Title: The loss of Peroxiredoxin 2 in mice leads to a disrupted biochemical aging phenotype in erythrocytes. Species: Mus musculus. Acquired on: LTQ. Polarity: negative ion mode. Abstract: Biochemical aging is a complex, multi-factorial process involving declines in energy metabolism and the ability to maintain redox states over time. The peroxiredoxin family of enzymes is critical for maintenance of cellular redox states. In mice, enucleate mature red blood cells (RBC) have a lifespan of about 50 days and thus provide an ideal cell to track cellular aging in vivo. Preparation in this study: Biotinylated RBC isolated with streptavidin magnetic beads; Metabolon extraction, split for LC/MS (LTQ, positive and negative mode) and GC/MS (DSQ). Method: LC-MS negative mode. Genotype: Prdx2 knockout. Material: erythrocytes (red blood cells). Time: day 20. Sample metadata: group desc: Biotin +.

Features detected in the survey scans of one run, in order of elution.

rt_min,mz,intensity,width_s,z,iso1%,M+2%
5.91,721.5,7.3e3,6,-,-,-
5.91,555.7,6.5e3,3,-,-,-
5.91,411.5,6.0e3,7,-,-,-
5.91,456.4,4.1e3,13,-,-,-
5.91,687.8,3.9e3,4,-,-,-
5.91,752.6,3.6e3,5,-,-,-
5.91,391.3,3.5e3,3,-,-,-
5.91,156.2,3.2e3,11,-,-,-
5.91,633.8,2.9e3,3,-,-,-
5.91,693.1,7.9e3,5,-,-,-
5.91,507.0,7.2e3,4,-,-,-
5.91,665.7,6.5e3,2,-,-,-
5.91,375.2,6.4e3,2,-,-,-
5.91,431.4,5.8e3,9,-,-,-
5.91,621.8,4.9e3,3,-,-,-
5.91,466.5,2.6e3,4,-,-,-
5.91,413.7,2.5e3,3,-,-,-
5.91,786.2,2.1e3,4,-,-,-
5.92,663.7,8.5e3,13,-,-,-
5.92,677.6,6.7e3,2,-,-,-
5.92,362.6,6.3e3,4,-,-,-
5.92,326.4,5.3e3,7,-,-,-
5.92,853.5,5.2e3,5,-,-,-
5.92,806.1,4.7e3,3,-,-,-
5.92,371.7,4.3e3,3,-,-,-
5.92,716.4,4.2e3,3,-,-,-
5.92,438.5,4.2e3,7,-,-,-
5.92,511.7,3.6e3,3,-,-,-
5.92,715.0,3.4e3,5,-,-,-
5.92,543.6,3.0e3,2,-,-,-
5.92,386.3,2.9e3,10,-,-,-
5.92,307.3,2.4e3,5,-,-,-
5.92,657.0,2.2e3,2,-,-,-
5.93,474.4,9.5e3,6,-,-,-
5.93,251.2,6.5e3,4,-,-,-
5.93,369.4,3.8e3,7,-,-,-
5.93,493.4,3.4e3,2,-,-,-
5.93,915.6,2.0e3,5,-,-,-
5.93,287.4,1.9e3,2,-,-,-
5.93,692.3,9.4e3,7,-,-,-
5.93,174.1,7.6e3,9,-,-,-
5.93,869.8,7.5e3,4,-,-,-
5.93,815.7,7.0e3,4,-,-,-
5.93,396.2,6.2e3,5,-,-,-
5.93,477.5,6.0e3,7,-,-,-
5.93,644.8,5.8e3,3,-,-,-
5.93,465.4,5.0e3,5,-,-,-
5.93,114.2,4.7e3,24,-,-,-
5.93,723.6,4.7e3,3,-,-,-
5.93,817.1,4.0e3,4,-,-,-
5.93,433.5,3.7e3,5,-,-,-
5.93,366.5,3.6e3,5,-,-,-
5.93,563.6,3.0e3,3,-,-,-
5.93,467.4,2.2e3,5,-,-,-
5.94,719.6,1.3e4,3,-,-,-
5.94,859.0,1.3e4,3,-,-,-
5.94,845.4,9.1e3,6,-,-,-
5.94,505.8,7.4e3,3,-,-,-
5.94,656.0,6.1e3,4,-,-,-
5.94,421.6,5.6e3,8,-,-,-
5.94,889.6,5.0e3,5,-,-,-
5.94,904.7,4.8e3,11,-,-,-
5.94,679.5,4.1e3,9,-,-,-
5.94,443.8,3.5e3,4,-,-,-
5.94,296.3,3.4e3,5,-,-,-
5.94,429.3,2.7e3,3,-,-,-
5.94,363.6,2.0e3,3,-,-,-
5.95,372.4,1.0e4,6,-,-,-
5.95,419.6,9.7e3,5,-,-,-
5.95,707.3,6.0e3,5,-,-,-
5.95,298.5,5.7e3,11,-,-,-
5.95,711.0,4.2e3,5,-,-,-
5.95,842.4,3.3e3,5,-,-,-
5.95,370.4,3.0e3,3,-,-,-
5.95,751.4,2.6e3,8,-,-,-
5.95,540.3,2.2e3,4,-,-,-
5.95,379.3,2.1e3,3,-,-,-
5.95,398.9,1.2e4,19,-,-,-
5.95,844.3,9.6e3,5,-,-,-
5.95,507.6,8.6e3,9,-,-,-
5.95,857.4,8.3e3,2,-,-,-
5.95,209.1,8.0e3,2,-,-,-
5.95,868.5,3.7e3,7,-,-,-
5.95,901.8,3.5e3,5,-,-,-
5.95,641.8,3.3e3,5,-,-,-
5.95,263.2,2.5e3,3,-,-,-
5.96,723.3,7.8e3,4,-,-,-
5.96,819.4,6.9e3,4,-,-,-
5.96,337.4,6.0e3,5,-,-,-
5.96,856.6,4.4e3,5,-,-,-
5.96,633.3,4.3e3,3,-,-,-
5.97,660.7,1.2e4,35,-,-,-
5.97,653.7,1.1e4,7,-,-,-
5.97,863.2,1.0e4,10,1,52,-
5.97,668.8,9.4e3,9,1,34,-
5.97,658.3,5.2e3,7,-,-,-
5.97,616.5,3.6e3,7,-,-,-
5.97,891.4,3.5e3,4,-,-,-
5.97,216.2,1.9e3,3,-,-,-
5.97,420.5,9.4e3,7,-,-,-
